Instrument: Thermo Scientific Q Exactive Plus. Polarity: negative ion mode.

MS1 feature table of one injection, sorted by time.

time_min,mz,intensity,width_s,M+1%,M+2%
1.46,131.035,9.5e5,8,-,-
1.46,87.045,3.5e5,6,-,-
1.46,142.051,2.0e5,6,-,-
1.46,175.271,1.9e5,3,-,-
1.46,360.039,1.4e5,5,-,-
1.46,585.215,1.3e5,3,37,-
1.46,390.082,1.0e5,5,-,-
1.46,224.953,9.7e4,9,-,-
1.47,410.131,3.7e5,4,18,-
1.47,368.047,1.1e5,5,-,-
1.47,359.031,1.0e5,5,-,-
1.47,102.056,9.7e4,5,-,-
1.47,257.948,8.5e4,10,-,-
1.48,580.158,1.5e5,4,25,-
1.48,214.997,1.2e5,9,-,-
1.48,282.085,1.2e5,6,-,-
1.48,400.111,1.1e5,3,-,-
1.48,235.046,9.4e4,4,-,-
1.48,174.781,8.5e4,3,-,-
1.48,117.332,7.8e4,3,-,-
1.48,296.973,7.3e4,7,-,-
1.49,257.028,4.6e5,5,11,-
1.49,405.073,3.2e5,3,16,-
1.49,288.966,2.3e5,5,16,-
1.49,310.042,2.2e5,5,10,-
1.49,313.000,2.2e5,5,-,-
1.49,302.034,2.0e5,9,-,-
1.49,287.958,1.9e5,5,-,-
1.49,273.002,1.8e5,5,14,-
1.49,246.062,1.7e5,5,13,-
1.49,232.083,1.6e5,4,-,-
1.49,216.945,1.6e5,11,-,-
1.49,273.073,1.3e5,6,-,-
1.49,355.100,9.8e4,12,-,-
1.49,432.121,8.9e4,7,-,-
1.49,385.101,7.3e4,4,-,-
1.50,218.067,4.3e5,5,10,-
1.50,189.088,2.7e5,5,-,-
1.50,267.074,2.6e5,5,11,-
1.50,88.041,1.3e5,5,-,-
1.50,116.884,9.8e4,7,-,-
1.50,575.099,9.3e4,4,33,-
1.50,385.023,8.5e4,4,-,-
1.50,227.068,7.6e4,6,-,-
1.51,222.041,3.9e5,6,13,-
1.51,317.099,3.7e5,5,12,-
1.51,350.042,9.2e4,5,-,-
1.51,173.093,8.4e5,5,8,-
1.51,130.051,4.9e5,5,7,-
1.51,217.120,1.7e5,4,12,-
1.52,196.025,2.8e5,5,10,-
1.52,201.997,7.0e4,7,-,-
1.53,249.135,7.8e4,5,-,-
1.54,190.072,1.3e5,5,-,-
1.55,231.099,4.7e5,5,10,-
1.55,313.164,2.2e5,5,14,-
1.56,164.072,6.8e5,13,10,-
1.57,245.115,4.7e5,6,10,-
1.57,190.018,1.6e5,5,-,-
1.57,205.036,1.2e5,7,-,-
1.58,144.030,9.2e4,6,-,-
1.58,275.024,9.0e4,5,-,-
1.60,96.970,6.4e5,34,-,-
1.60,446.082,1.5e5,5,21,-
1.60,262.130,9.8e4,7,-,-
1.61,218.104,9.1e5,37,9,-
1.61,276.018,4.4e5,9,9,-
1.61,361.107,3.8e5,5,13,22
1.61,215.141,1.6e5,5,13,-
1.61,134.054,1.5e5,7,15,-
1.61,369.115,1.5e5,5,17,-
1.61,216.052,1.2e5,12,9,-
1.61,406.105,1.1e5,7,16,-
1.61,283.079,1.0e5,7,-,-
1.61,291.088,9.1e4,8,-,-
1.62,181.037,4.7e5,5,6,-
1.62,281.100,4.0e5,8,11,-
1.62,216.088,3.6e5,6,10,-
1.62,284.026,2.7e5,9,-,-
1.62,292.141,2.0e5,11,13,-
1.62,209.049,1.5e5,5,10,-
1.62,259.130,1.2e5,6,12,-
1.62,491.195,1.0e5,5,21,-
1.62,372.115,9.3e4,6,16,-
1.62,352.173,7.5e4,6,-,-
1.63,131.091,2.8e5,7,7,-
1.63,153.033,1.8e5,5,-,-
1.63,216.045,1.3e5,7,-,-
1.63,198.075,1.3e5,7,-,-
1.63,193.037,1.2e5,8,-,-
1.63,232.119,7.0e4,10,-,-
1.64,207.088,1.9e5,38,11,-
1.65,215.104,1.3e5,7,-,-
1.67,165.042,3.5e5,6,6,-
1.67,355.125,3.4e5,7,14,-
1.68,235.073,1.0e5,7,-,-
1.70,273.146,8.6e4,15,16,-
1.72,251.079,6.2e5,7,10,-
1.72,144.067,5.1e5,7,6,-
1.72,194.050,1.3e5,7,-,-
1.72,243.049,8.3e4,7,-,-
1.74,88.988,7.8e5,12,-,-
1.74,94.030,2.7e5,5,4,-
1.74,201.125,8.8e4,7,-,-
1.75,138.020,6.7e5,6,6,-
1.75,159.067,5.1e5,4,-,-
1.75,163.062,4.2e5,6,-,-
1.75,601.163,1.3e5,6,25,10
1.78,145.051,1.9e5,14,7,-
1.79,159.067,6.5e5,4,7,-
1.79,221.067,8.1e4,23,11,-
1.79,249.135,7.1e4,7,13,-
1.81,184.062,7.9e4,9,-,-
1.88,177.041,1.7e5,8,7,-
1.88,262.040,7.8e4,9,12,-
1.90,142.051,1.2e5,8,7,-
1.90,204.088,7.8e4,9,-,-
1.91,88.988,7.0e5,7,-,-
1.91,267.074,5.6e5,8,10,1
1.92,159.067,4.5e5,4,-,-
1.93,342.069,1.2e5,7,11,12
1.93,160.008,8.3e4,6,-,-
1.98,211.073,6.9e5,8,10,-
1.99,245.067,3.1e5,6,11,-
2.00,388.040,5.3e5,9,13,8
2.00,169.015,4.7e5,7,7,-
2.03,317.057,3.7e5,8,11,5
2.04,162.023,3.1e5,4,5,5
2.08,202.073,6.9e5,7,9,-
2.08,112.986,4.7e5,4,-,-
2.09,268.004,1.1e5,8,11,-
2.09,126.997,8.3e4,8,-,-
2.11,88.988,6.9e5,8,-,-
2.11,96.970,4.0e5,7,-,-
2.11,246.992,8.8e4,7,-,-
2.12,232.044,7.2e4,6,-,-
2.15,306.139,1.3e5,7,13,7
2.20,179.039,2.3e5,7,8,-
2.20,168.042,8.2e4,9,-,-
2.21,257.079,7.5e4,9,11,-
2.22,112.986,4.9e5,12,-,-
2.22,87.045,3.6e5,6,4,-
2.23,165.042,4.1e5,6,-,-
2.23,96.970,4.0e5,93,-,-
2.23,188.093,2.2e5,8,11,-
2.23,230.960,9.7e4,7,-,-
2.27,338.119,1.7e5,7,16,5
2.28,165.042,5.3e5,3,-,-
2.28,537.195,1.2e5,8,25,7
2.29,88.988,6.8e5,4,-,-
2.30,164.072,2.5e5,3,-,-
2.30,214.881,1.5e5,21,-,-
2.31,215.141,1.3e5,8,15,-
2.33,217.120,1.8e5,9,10,-
2.33,241.900,1.5e5,18,5,-
2.34,164.072,6.8e5,2,-,-
2.35,245.115,1.6e5,8,11,-
2.37,177.023,9.7e4,10,8,-
2.38,112.986,4.9e5,6,-,-
2.39,115.040,6.8e5,12,-,-
2.40,213.125,2.2e5,31,-,-
2.41,280.033,7.2e4,8,11,-
2.41,492.185,2.1e5,8,22,5
2.47,144.067,1.5e5,11,-,-
2.47,277.087,1.0e5,7,13,-
2.48,101.025,2.7e5,55,-,-
2.50,112.986,4.9e5,7,-,-
2.52,146.966,3.6e5,11,-,-
2.54,117.056,3.0e5,11,5,-
2.54,357.077,1.8e5,9,17,-
2.61,304.079,2.2e5,8,13,-
2.61,287.089,1.7e5,10,11,-
2.61,241.084,9.6e4,9,13,-
2.64,173.082,1.6e5,9,10,-
2.66,146.966,4.8e5,8,-,-
2.66,310.003,3.2e5,22,12,-
2.66,164.079,7.9e4,9,-,-
2.67,112.986,5.6e5,41,-,-
2.67,318.010,2.0e5,19,13,-
2.68,88.988,8.4e5,12,-,-
2.69,429.076,3.3e5,10,20,14
2.69,281.100,1.8e5,12,-,-
2.69,193.018,1.6e5,7,7,-
2.69,437.084,1.1e5,9,24,-
2.69,333.121,9.3e4,8,20,-
2.69,446.067,7.7e4,12,22,30
2.69,593.148,7.5e4,7,29,-
2.69,351.006,7.4e4,10,16,-
2.69,326.993,7.1e4,23,-,-
2.69,232.060,3.6e5,13,11,-
2.69,308.995,9.7e4,22,-,-
2.69,474.074,8.9e4,10,24,-
2.69,548.150,7.3e4,7,36,25
2.71,147.045,3.1e5,9,-,-
2.71,244.029,7.2e4,8,-,-
2.72,540.169,9.7e4,8,26,-
2.72,265.084,8.9e4,8,16,-
2.75,217.120,1.2e5,8,9,-
2.76,145.051,2.2e5,10,7,-
2.77,88.988,6.8e5,6,-,-
2.81,267.074,1.5e5,12,10,-
2.84,477.173,1.2e5,12,25,-
2.84,189.041,1.4e5,16,9,-
2.87,253.131,8.5e5,9,11,1
2.87,88.988,6.5e5,3,-,-
2.87,299.137,1.5e5,9,14,-
2.90,187.861,9.7e4,59,-,-
2.91,88.988,6.8e5,5,-,-
2.91,221.067,8.8e4,19,9,-
2.94,244.131,9.5e4,8,11,-
2.99,201.125,1.8e5,7,9,-
3.01,152.036,2.0e5,9,7,-
3.01,303.103,9.8e4,9,15,-
3.03,88.988,7.7e5,12,-,-
3.04,158.083,4.4e5,9,8,-
3.05,282.012,1.0e5,8,10,10
3.08,121.030,2.0e5,149,-,-
3.09,87.045,3.0e5,6,4,2
3.15,170.942,7.1e4,105,-,-
3.16,88.988,6.8e5,4,-,-
3.19,225.089,2.9e5,9,11,-
3.19,231.136,1.3e5,8,11,-
3.20,217.120,1.2e5,7,-,-
3.21,198.937,5.2e5,273,-,-
3.23,88.988,7.1e5,8,-,-
3.26,198.078,8.5e4,10,12,-
3.32,179.035,9.6e4,23,-,-
3.33,112.986,5.0e5,8,-,-
3.34,245.115,2.5e5,8,11,-
3.37,88.988,7.7e5,6,-,-
3.37,259.131,1.2e5,9,13,-
3.37,88.041,7.2e4,10,-,-
3.38,316.081,8.1e4,9,11,-
3.39,437.215,2.6e5,6,20,4
3.39,286.091,1.3e5,9,11,-
3.39,303.082,9.4e4,9,10,-
3.39,318.029,9.2e4,11,15,9
3.41,332.097,1.2e5,10,13,-
3.41,88.041,7.6e4,4,-,-
3.44,112.986,5.3e5,14,-,-
3.45,88.988,7.3e5,6,-,-
3.45,207.932,2.6e5,172,-,-
3.46,203.083,2.1e5,80,-,-
3.50,241.900,2.5e5,19,-,-
3.50,96.960,1.1e5,108,-,-
3.51,214.881,2.5e5,19,3,34
3.54,157.015,9.9e4,5,-,-
3.54,207.919,7.2e4,78,-,-
3.56,179.039,1.3e5,7,10,5
3.58,221.067,3.0e5,7,8,2
3.58,472.025,1.4e5,8,18,9
3.63,430.156,8.8e4,8,24,-
3.63,235.927,2.6e5,453,-,-
3.63,201.125,1.9e5,6,9,-
3.68,187.109,4.7e5,7,9,-
3.72,101.025,2.5e5,52,-,-
3.74,383.208,9.2e4,6,25,-
3.76,353.049,1.0e5,5,12,7
3.77,647.084,7.4e4,4,24,22
3.77,345.020,1.7e5,6,11,-
3.77,422.964,9.0e4,6,-,-
3.77,162.023,7.2e4,7,-,-
3.80,96.970,2.5e5,20,-,-
3.81,224.014,1.9e5,6,8,5
3.81,158.083,1.5e5,12,-,-
3.82,245.115,1.8e5,6,11,9
3.83,282.048,7.0e4,6,10,10
3.90,259.131,1.5e5,5,11,-
3.91,153.020,2.7e5,5,8,-
3.93,165.031,2.9e5,3,-,-
3.93,277.120,6.1e5,7,16,1
3.96,165.031,4.3e5,4,8,2
4.01,149.028,6.5e5,6,-,-
4.01,189.041,1.3e5,5,8,-
4.01,216.088,1.3e5,6,13,-
4.03,161.082,6.6e5,4,8,-
4.03,184.062,3.7e5,5,8,-
4.03,146.025,2.8e5,5,6,-
4.03,134.061,1.5e5,6,8,-
4.03,187.062,8.8e4,6,9,-
4.04,144.046,1.5e5,6,-,-
4.04,149.028,6.8e5,2,-,-
4.05,112.986,5.8e5,23,-,-
4.06,229.156,1.2e5,5,13,-
4.06,316.087,7.8e4,4,19,-
4.07,231.136,9.0e5,5,10,-
4.07,229.072,5.4e5,4,11,-
4.07,248.126,7.0e4,7,-,-
4.09,253.120,3.9e5,4,13,-
4.09,252.136,9.1e4,5,12,-
4.09,117.051,7.5e4,4,-,-
4.10,101.025,2.6e5,119,-,-
4.12,181.992,6.4e5,5,7,4
4.12,426.056,7.5e4,3,14,-
4.14,353.049,1.6e5,4,11,8
4.14,202.034,1.2e5,7,5,-
4.14,257.101,8.6e4,4,14,-
4.14,224.989,8.5e4,6,-,-
4.14,185.044,1.9e5,6,7,-
4.14,216.981,1.5e5,7,5,11
4.14,261.979,8.2e4,6,-,-
4.16,224.003,1.8e5,4,10,5
4.20,101.061,7.1e4,5,-,-
4.22,188.093,2.7e5,5,9,-
4.22,323.075,2.6e5,3,10,8
4.22,338.119,1.0e5,4,18,-
4.23,252.001,8.0e4,4,-,-
4.24,354.084,2.6e5,4,16,-
4.24,176.039,1.1e5,4,-,-
4.26,161.082,6.7e5,7,-,-
4.26,129.056,3.0e5,14,-,-
4.27,343.167,8.6e4,3,21,-
4.29,279.085,1.7e5,3,10,-
4.29,307.044,1.0e5,5,12,11
4.29,193.055,2.1e5,5,9,-
4.33,340.011,1.1e5,4,-,-
4.35,300.055,1.3e5,3,-,-
4.35,302.173,7.6e4,3,12,-
4.38,243.136,1.7e5,5,11,-
4.38,211.062,1.0e5,5,15,-
4.38,306.131,9.4e4,4,12,-
4.40,229.156,4.2e5,5,12,-
4.40,162.086,2.4e5,4,9,-
4.42,254.068,9.8e4,4,11,-
4.42,354.033,5.2e5,3,12,10
4.42,472.160,2.8e5,3,23,-
4.44,183.067,6.0e5,4,9,-
4.45,310.007,9.4e5,4,9,9
4.47,259.130,3.2e5,4,13,-
4.47,189.077,1.9e5,4,8,-
4.49,223.062,6.0e5,4,11,-
4.49,284.126,4.4e5,4,13,-
4.49,161.061,2.3e5,4,10,-
4.50,221.094,1.5e5,4,11,-
4.50,346.163,7.3e4,4,-,-
4.51,204.031,2.3e5,3,10,-
4.51,183.030,2.8e5,4,9,-
4.52,129.056,4.4e5,16,-,-
4.52,96.970,2.6e5,27,-,-
4.52,357.021,1.0e5,7,16,-
4.52,316.152,7.9e4,4,-,-
4.53,112.986,6.5e5,30,-,-
4.53,271.071,3.3e5,7,14,-
4.53,429.155,2.7e5,3,19,-
4.53,249.089,2.2e5,4,16,-
4.53,349.014,1.6e5,10,16,17
4.53,288.061,7.4e4,4,-,-
4.54,474.174,7.3e5,3,22,4
4.54,117.056,2.3e5,38,-,-
4.54,252.038,2.0e5,4,9,10
4.54,116.051,1.9e5,4,-,-
4.54,407.123,1.8e5,4,23,-
4.54,665.183,1.2e5,3,35,22
4.54,204.081,9.5e4,4,-,-
4.54,175.098,7.8e4,6,-,-
4.54,385.141,1.7e5,4,25,-
4.54,643.150,9.0e4,3,36,22
4.54,99.045,8.1e4,4,-,-
4.55,330.168,7.5e4,5,-,-
4.56,157.051,8.7e4,5,-,-
4.57,363.109,6.0e5,3,20,3
4.57,135.045,4.5e5,4,9,-
4.57,266.029,2.9e5,5,9,-
4.57,385.091,2.6e5,3,20,-
4.57,279.028,9.5e4,4,-,-
4.57,119.050,8.0e4,4,-,-
4.57,244.047,7.2e4,5,-,-
4.58,163.040,4.2e5,4,9,-
4.58,249.039,2.3e5,4,12,-
4.58,96.970,2.1e5,174,-,-
4.58,409.199,1.6e5,4,19,-
4.58,280.976,9.8e4,4,-,-
4.60,430.087,1.0e5,5,12,-
4.60,235.109,8.2e4,4,16,-
4.60,290.071,7.9e4,7,14,-
4.61,342.044,3.1e5,7,10,8
4.61,150.005,1.3e5,4,-,-
4.61,116.018,8.3e4,4,-,-
4.62,194.083,3.5e5,4,9,-
4.63,414.171,8.7e4,3,20,-
4.64,265.094,7.9e5,3,11,2
4.65,286.015,1.5e5,4,9,-
4.65,221.069,9.4e4,4,10,-
4.65,205.062,8.9e4,3,12,-
4.66,272.094,8.1e4,3,15,-
4.68,158.083,3.7e5,7,8,-
4.68,332.162,2.4e5,11,18,-
4.69,216.125,2.5e5,4,12,-
4.69,324.024,2.1e5,4,7,7
4.69,387.020,7.4e4,4,-,-
4.71,259.131,4.4e5,4,11,-
4.71,214.881,8.5e4,58,-,-
4.71,357.183,7.8e4,3,19,-
4.72,224.057,2.4e5,4,12,-
4.73,112.986,5.9e5,13,-,-
4.73,252.089,1.4e5,4,11,-
4.74,221.104,1.7e5,3,8,-
4.76,190.055,6.1e5,4,7,5
4.76,293.115,7.0e4,4,18,-
4.77,222.078,2.3e5,4,13,-
